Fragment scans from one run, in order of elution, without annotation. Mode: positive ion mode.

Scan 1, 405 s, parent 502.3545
BEGIN PEAKS
pk 95.084 10
pk 97.101 21
pk 117.074 17
pk 133.100 6
pk 185.074 14
pk 205.161 23
pk 275.198 35
pk 296.255 45
pk 379.305 31
pk 385.290 31
pk 403.307 21
pk 449.289 100
pk 467.326 34
pk 485.313 12
END PEAKS

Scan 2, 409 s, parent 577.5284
BEGIN PEAKS
pk 111.078 3
pk 133.108 6
pk 161.135 23
pk 245.223 39
pk 263.236 37
pk 280.259 100
pk 299.096 12
END PEAKS

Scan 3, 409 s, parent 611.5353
BEGIN PEAKS
pk 95.087 7
pk 100.075 6
pk 105.072 2
pk 109.103 6
pk 125.127 6
pk 147.117 4
pk 151.110 3
pk 163.144 4
pk 175.145 1
pk 210.184 3
pk 245.229 24
pk 263.240 23
pk 279.235 3
pk 280.263 100
pk 281.277 19
pk 296.263 19
pk 297.266 7
pk 314.275 6
pk 316.225 50
pk 316.271 3
pk 316.287 17
pk 318.238 85
pk 319.233 13
pk 433.321 4
END PEAKS

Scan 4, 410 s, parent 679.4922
BEGIN PEAKS
pk 181.090 5
pk 261.221 1
pk 296.268 3
pk 318.208 23
pk 318.219 22
pk 319.231 6
pk 336.218 8
pk 336.252 6
pk 349.230 5
pk 364.217 48
pk 366.241 5
pk 381.216 24
pk 382.197 3
pk 382.229 100
pk 384.218 2
pk 485.318 4
pk 485.353 4
pk 633.492 21
pk 661.375 9
pk 679.489 14
END PEAKS

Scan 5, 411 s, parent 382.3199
BEGIN PEAKS
pk 54.987 2
pk 84.958 7
pk 89.059 2
pk 109.991 3
pk 206.085 3
pk 208.104 5
pk 209.065 2
pk 236.133 5
pk 314.172 9
pk 316.202 8
pk 318.210 100
pk 318.237 6
pk 334.200 4
pk 336.208 10
pk 336.227 5
pk 336.244 3
pk 364.217 41
pk 365.299 10
END PEAKS

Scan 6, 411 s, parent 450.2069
BEGIN PEAKS
pk 91.054 6
pk 105.074 22
pk 107.054 41
pk 107.085 21
pk 115.054 7
pk 119.088 73
pk 121.063 10
pk 133.063 100
pk 135.083 14
pk 145.068 4
pk 147.080 40
pk 163.079 8
pk 165.098 8
pk 181.085 45
pk 223.137 18
pk 318.210 22
pk 433.182 10
pk 433.262 13
pk 433.340 19
pk 450.211 19
END PEAKS

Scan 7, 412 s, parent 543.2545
BEGIN PEAKS
pk 57.071 6
pk 85.065 11
pk 93.033 2
pk 109.101 4
pk 119.050 14
pk 131.047 3
pk 133.066 17
pk 137.058 10
pk 147.044 17
pk 151.039 29
pk 161.061 28
pk 165.057 2
pk 172.050 10
pk 178.059 10
pk 179.070 45
pk 215.069 33
pk 251.130 12
pk 279.123 100
pk 294.222 6
pk 307.096 24
pk 317.132 31
pk 320.253 29
pk 325.114 10
pk 339.123 47
pk 409.164 7
pk 445.269 8
pk 508.335 12
END PEAKS

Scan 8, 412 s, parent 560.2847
BEGIN PEAKS
pk 79.058 3
pk 81.073 3
pk 85.066 8
pk 93.068 3
pk 99.081 4
pk 105.071 2
pk 109.101 2
pk 119.050 2
pk 133.064 1
pk 137.063 1
pk 146.073 2
pk 151.039 23
pk 153.055 3
pk 161.060 18
pk 172.045 5
pk 177.055 8
pk 178.060 4
pk 179.067 21
pk 179.079 6
pk 187.076 3
pk 215.071 5
pk 215.082 5
pk 245.227 4
pk 279.122 100
pk 280.266 2
pk 307.101 4
pk 318.232 4
pk 339.123 44
pk 409.161 4
pk 409.178 4
pk 414.340 4
pk 430.332 13
pk 441.183 42
pk 525.279 2
pk 542.336 11
pk 543.245 11
END PEAKS

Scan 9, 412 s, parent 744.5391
BEGIN PEAKS
pk 99.080 6
pk 121.105 10
pk 133.066 9
pk 161.063 4
pk 181.087 5
pk 184.075 4
pk 221.229 4
pk 245.225 27
pk 263.240 21
pk 280.262 100
pk 281.264 4
pk 296.260 10
pk 297.266 4
pk 318.238 11
pk 320.263 16
pk 322.262 9
pk 350.193 5
pk 397.311 4
pk 415.329 5
pk 429.298 7
pk 446.265 7
pk 446.327 4
pk 447.236 7
pk 447.279 18
pk 447.310 8
pk 449.155 5
pk 539.302 4
pk 681.342 7
pk 691.387 8
pk 691.427 9
pk 709.402 13
pk 709.429 8
pk 726.485 9
pk 727.448 9
pk 727.523 5
pk 744.542 9
END PEAKS

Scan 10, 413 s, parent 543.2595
BEGIN PEAKS
pk 57.072 19
pk 79.056 4
pk 85.064 22
pk 95.090 31
pk 123.049 19
pk 137.040 5
pk 151.037 45
pk 161.059 22
pk 179.071 26
pk 215.076 19
pk 261.091 21
pk 279.127 100
pk 339.134 8
END PEAKS

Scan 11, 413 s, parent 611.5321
BEGIN PEAKS
pk 81.072 3
pk 83.085 1
pk 86.057 2
pk 91.055 2
pk 95.087 4
pk 100.112 3
pk 105.067 4
pk 109.101 2
pk 128.107 2
pk 133.064 3
pk 133.103 2
pk 137.100 1
pk 147.083 2
pk 149.134 3
pk 151.110 2
pk 161.131 2
pk 163.147 1
pk 197.151 2
pk 215.126 2
pk 245.222 6
pk 263.237 21
pk 264.231 2
pk 279.241 5
pk 280.263 68
pk 281.060 2
pk 281.272 16
pk 296.259 8
pk 298.263 3
pk 299.278 3
pk 316.224 100
pk 317.218 3
pk 318.241 55
pk 333.194 15
pk 357.067 2
pk 570.345 4
END PEAKS

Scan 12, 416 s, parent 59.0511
BEGIN PEAKS
pk 41.044 4
pk 42.015 11
pk 43.022 100
pk 44.031 2
pk 53.004 2
pk 59.052 11
END PEAKS

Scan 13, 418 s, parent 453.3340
BEGIN PEAKS
pk 67.054 6
pk 80.051 7
pk 93.075 4
pk 107.084 12
pk 111.084 18
pk 158.152 36
pk 158.160 5
pk 159.119 7
pk 187.140 21
pk 319.096 20
pk 453.330 100
END PEAKS

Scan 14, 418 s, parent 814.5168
BEGIN PEAKS
pk 100.110 3
pk 140.071 5
pk 172.131 7
pk 179.070 5
pk 182.118 45
pk 200.129 43
pk 272.143 4
pk 279.226 2
pk 399.235 3
pk 399.254 11
pk 687.363 31
pk 780.523 7
pk 797.487 100
pk 797.544 7
END PEAKS

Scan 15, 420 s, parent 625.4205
BEGIN PEAKS
pk 95.089 3
pk 279.232 24
pk 280.254 2
pk 280.269 12
pk 296.259 100
pk 328.258 4
pk 328.293 7
pk 330.160 5
pk 347.233 9
END PEAKS

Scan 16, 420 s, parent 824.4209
BEGIN PEAKS
pk 137.060 8
pk 161.064 5
pk 253.090 61
pk 279.251 16
pk 280.269 4
pk 285.113 100
pk 291.094 2
pk 296.253 19
pk 321.110 7
pk 323.124 16
pk 347.124 7
pk 359.107 7
pk 359.130 9
pk 425.184 3
pk 451.158 3
pk 483.157 12
pk 483.178 50
pk 529.312 6
pk 585.251 55
pk 585.281 3
pk 603.267 3
pk 687.308 41
pk 687.341 33
pk 705.337 20
pk 824.424 43
END PEAKS

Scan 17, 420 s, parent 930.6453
BEGIN PEAKS
pk 81.068 1
pk 149.025 5
pk 153.132 2
pk 205.083 2
pk 279.162 6
pk 279.231 14
pk 296.258 100
pk 409.332 3
pk 427.322 2
pk 435.337 7
pk 453.337 7
pk 617.347 3
pk 635.381 3
pk 635.412 16
END PEAKS

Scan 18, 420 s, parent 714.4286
BEGIN PEAKS
pk 80.049 25
pk 107.050 37
pk 119.053 13
pk 119.088 23
pk 133.067 19
pk 145.067 26
pk 147.043 19
pk 147.082 11
pk 159.081 7
pk 161.104 5
pk 163.073 30
pk 171.119 5
pk 177.093 12
pk 179.070 8
pk 189.093 8
pk 199.150 6
pk 225.084 12
pk 235.110 12
pk 269.120 11
pk 289.122 13
pk 296.264 24
pk 307.131 14
pk 318.244 100
pk 322.214 11
pk 333.205 7
pk 389.319 8
pk 391.337 8
pk 419.196 8
pk 419.280 28
pk 435.318 31
pk 435.335 35
pk 453.340 17
pk 635.382 5
pk 643.337 20
pk 668.407 10
pk 679.468 15
END PEAKS

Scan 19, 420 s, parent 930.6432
BEGIN PEAKS
pk 127.111 2
pk 135.115 2
pk 153.130 2
pk 169.124 1
pk 205.080 2
pk 205.092 2
pk 207.176 1
pk 261.223 2
pk 278.252 2
pk 279.167 7
pk 279.236 22
pk 296.225 1
pk 296.259 100
pk 320.260 2
pk 407.332 3
pk 409.312 10
pk 435.325 24
pk 453.342 12
pk 453.363 2
pk 635.380 26
pk 635.426 3
END PEAKS

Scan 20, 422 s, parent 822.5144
BEGIN PEAKS
pk 137.060 16
pk 161.060 16
pk 199.079 3
pk 279.227 15
pk 279.241 13
pk 291.095 18
pk 291.103 7
pk 296.258 62
pk 318.232 7
pk 323.127 75
pk 425.197 100
pk 527.257 18
pk 769.481 11
pk 822.506 11
END PEAKS

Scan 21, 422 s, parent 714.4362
BEGIN PEAKS
pk 80.048 4
pk 121.066 9
pk 133.062 14
pk 133.099 7
pk 135.081 6
pk 145.061 5
pk 147.077 22
pk 161.058 2
pk 163.074 14
pk 171.079 2
pk 177.085 2
pk 187.076 9
pk 205.087 5
pk 208.094 5
pk 219.097 15
pk 223.130 10
pk 253.122 5
pk 293.119 3
pk 295.137 9
pk 318.242 100
pk 325.157 9
pk 351.253 13
pk 363.153 13
pk 435.312 37
pk 635.375 17
pk 643.438 26
pk 661.481 13
pk 696.445 4
pk 697.463 4
END PEAKS

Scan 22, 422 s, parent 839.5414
BEGIN PEAKS
pk 121.101 2
pk 123.119 2
pk 149.135 1
pk 261.226 7
pk 278.253 3
pk 279.232 27
pk 296.260 100
pk 323.124 5
pk 375.207 3
pk 425.200 2
pk 821.469 5
pk 839.552 4
END PEAKS

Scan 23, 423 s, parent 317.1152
BEGIN PEAKS
pk 55.057 11
pk 81.073 27
pk 91.053 22
pk 93.072 72
pk 95.085 15
pk 97.102 44
pk 123.119 100
pk 131.084 69
pk 133.100 17
pk 197.126 21
pk 245.225 71
END PEAKS

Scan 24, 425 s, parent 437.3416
BEGIN PEAKS
pk 55.056 11
pk 79.053 2
pk 81.070 14
pk 95.085 21
pk 105.073 8
pk 109.100 18
pk 119.084 11
pk 123.112 13
pk 131.083 9
pk 137.130 2
pk 149.131 16
pk 159.116 5
pk 177.095 10
pk 191.168 11
pk 191.180 3
pk 199.149 11
pk 201.165 18
pk 203.183 8
pk 211.156 3
pk 213.158 9
pk 213.170 20
pk 215.184 6
pk 225.163 9
pk 241.194 9
pk 245.150 3
pk 247.181 15
pk 259.181 25
pk 267.204 10
pk 285.186 26
pk 299.199 14
pk 391.337 29
pk 437.337 100
END PEAKS

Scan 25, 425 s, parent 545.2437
BEGIN PEAKS
pk 73.028 2
pk 98.976 4
pk 137.060 14
pk 138.063 2
pk 153.037 2
pk 158.996 9
pk 161.060 22
pk 162.062 7
pk 200.077 3
pk 232.085 2
pk 260.078 3
pk 264.110 4
pk 291.102 31
pk 292.107 28
pk 293.120 3
pk 317.174 7
pk 317.675 6
pk 323.140 10
pk 324.113 4
pk 324.129 10
pk 324.139 6
pk 398.198 22
pk 426.195 10
pk 453.264 9
pk 464.228 7
pk 479.234 34
pk 488.149 7
pk 488.159 9
pk 489.160 19
pk 500.161 15
pk 513.266 6
pk 513.314 8
pk 516.136 4
pk 517.155 11
pk 528.135 11
pk 545.239 100
END PEAKS

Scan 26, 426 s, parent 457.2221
BEGIN PEAKS
pk 80.048 3
pk 81.071 2
pk 103.053 15
pk 105.071 10
pk 115.056 1
pk 131.049 7
pk 133.065 26
pk 160.134 1
pk 161.061 27
pk 161.136 3
pk 163.078 23
pk 167.076 5
pk 175.068 8
pk 189.163 1
pk 193.086 100
pk 199.070 6
pk 201.169 1
pk 203.174 6
pk 291.098 20
pk 295.128 3
pk 316.249 7
pk 318.206 4
pk 375.269 2
pk 397.201 4
END PEAKS

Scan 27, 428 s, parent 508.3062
BEGIN PEAKS
pk 66.037 5
pk 81.070 8
pk 94.031 22
pk 111.078 3
pk 121.104 30
pk 143.091 14
pk 157.084 11
pk 161.124 11
pk 171.106 19
pk 172.110 8
pk 213.107 9
pk 251.134 19
pk 255.167 14
pk 334.202 5
pk 446.284 100
pk 462.326 6
END PEAKS

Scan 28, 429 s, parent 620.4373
BEGIN PEAKS
pk 45.037 2
pk 87.046 1
pk 89.060 9
pk 121.064 2
pk 131.070 4
pk 131.081 1
pk 133.085 8
pk 135.078 2
pk 147.078 3
pk 165.082 2
pk 165.094 4
pk 177.116 8
pk 209.113 2
pk 233.187 5
pk 259.206 1
pk 261.225 1
pk 265.165 3
pk 277.215 8
pk 277.227 2
pk 279.231 5
pk 296.256 13
pk 303.235 2
pk 318.242 16
pk 319.244 5
pk 319.261 2
pk 320.253 6
pk 321.234 1
pk 321.252 7
pk 322.263 6
pk 403.229 6
pk 491.276 3
pk 491.294 2
pk 559.367 3
pk 559.392 2
pk 603.407 44
pk 620.430 100
END PEAKS

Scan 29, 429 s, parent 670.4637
BEGIN PEAKS
pk 109.103 2
pk 132.104 5
pk 133.064 1
pk 145.103 1
pk 147.080 7
pk 149.130 5
pk 163.150 3
pk 245.230 19
pk 263.233 17
pk 280.264 100
pk 296.258 22
pk 297.263 14
pk 298.259 4
pk 298.267 9
pk 320.259 2
pk 334.189 2
pk 373.184 3
pk 375.191 8
pk 599.413 11
pk 617.387 8
END PEAKS

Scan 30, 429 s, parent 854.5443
BEGIN PEAKS
pk 161.064 5
pk 261.229 7
pk 279.223 12
pk 279.241 2
pk 295.148 2
pk 296.265 37
pk 318.242 100
pk 407.284 4
pk 836.517 2
END PEAKS

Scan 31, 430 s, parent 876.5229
BEGIN PEAKS
pk 161.059 6
pk 193.086 13
pk 277.218 1
pk 317.234 8
pk 318.223 32
pk 318.245 100
pk 323.126 6
pk 581.275 94
pk 581.340 9
pk 582.294 6
pk 699.399 4
END PEAKS

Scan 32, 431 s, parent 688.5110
BEGIN PEAKS
pk 87.044 4
pk 163.078 22
pk 193.085 12
pk 318.223 8
pk 318.238 12
pk 393.260 100
pk 393.312 13
END PEAKS

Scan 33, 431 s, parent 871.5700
BEGIN PEAKS
pk 131.084 1
pk 161.060 6
pk 193.089 15
pk 261.229 6
pk 279.233 18
pk 296.261 100
pk 313.285 4
pk 425.208 5
pk 426.195 10
pk 457.212 10
pk 576.356 6
END PEAKS

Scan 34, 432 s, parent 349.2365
BEGIN PEAKS
pk 69.036 10
pk 80.052 5
pk 81.070 5
pk 91.058 23
pk 107.056 6
pk 123.116 13
pk 133.065 61
pk 163.073 30
pk 349.239 100
END PEAKS

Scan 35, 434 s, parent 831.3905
BEGIN PEAKS
pk 211.100 6
pk 226.090 4
pk 320.276 3
pk 327.147 4
pk 331.175 2
pk 465.192 2
pk 567.253 12
pk 631.244 5
pk 649.252 16
pk 667.270 20
pk 677.253 48
pk 677.297 5
pk 695.263 100
pk 763.291 8
pk 763.319 13
pk 763.347 3
pk 831.380 40
END PEAKS

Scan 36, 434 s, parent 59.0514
BEGIN PEAKS
pk 41.043 6
pk 42.014 6
pk 43.021 100
pk 44.031 2
pk 53.002 1
pk 54.011 6
pk 59.049 10
END PEAKS

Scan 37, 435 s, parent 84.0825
BEGIN PEAKS
pk 41.043 14
pk 42.038 100
pk 43.058 15
pk 54.014 1
pk 57.938 7
pk 68.052 2
END PEAKS

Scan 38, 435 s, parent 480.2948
BEGIN PEAKS
pk 95.049 7
pk 109.067 3
pk 133.097 35
pk 145.094 12
pk 149.095 8
pk 181.128 14
pk 184.073 14
pk 293.217 100
pk 445.266 28
pk 462.289 22
END PEAKS

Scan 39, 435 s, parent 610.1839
BEGIN PEAKS
pk 67.058 3
pk 73.047 7
pk 95.085 5
pk 109.103 5
pk 110.108 1
pk 135.118 5
pk 161.132 6
pk 165.159 3
pk 169.131 12
pk 221.085 8
pk 245.219 5
pk 267.000 15
pk 267.016 5
pk 279.227 10
pk 280.238 7
pk 280.267 22
pk 281.046 11
pk 281.244 4
pk 281.264 8
pk 296.261 100
pk 297.245 3
pk 297.262 6
pk 298.269 15
pk 318.239 6
pk 355.064 40
pk 355.081 6
pk 415.028 18
pk 610.176 19
END PEAKS

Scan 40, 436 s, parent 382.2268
BEGIN PEAKS
pk 84.961 15
pk 87.044 2
pk 95.087 2
pk 102.090 5
pk 109.995 4
pk 318.210 100
pk 336.217 27
pk 364.205 28
pk 364.228 16
END PEAKS

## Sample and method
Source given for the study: unidentified soil organisms
Instrument: TripleTOF 5600
Method: positive mode, TripleTOF 5600
Material: soil
Study: Nitrogen deposition soil samples
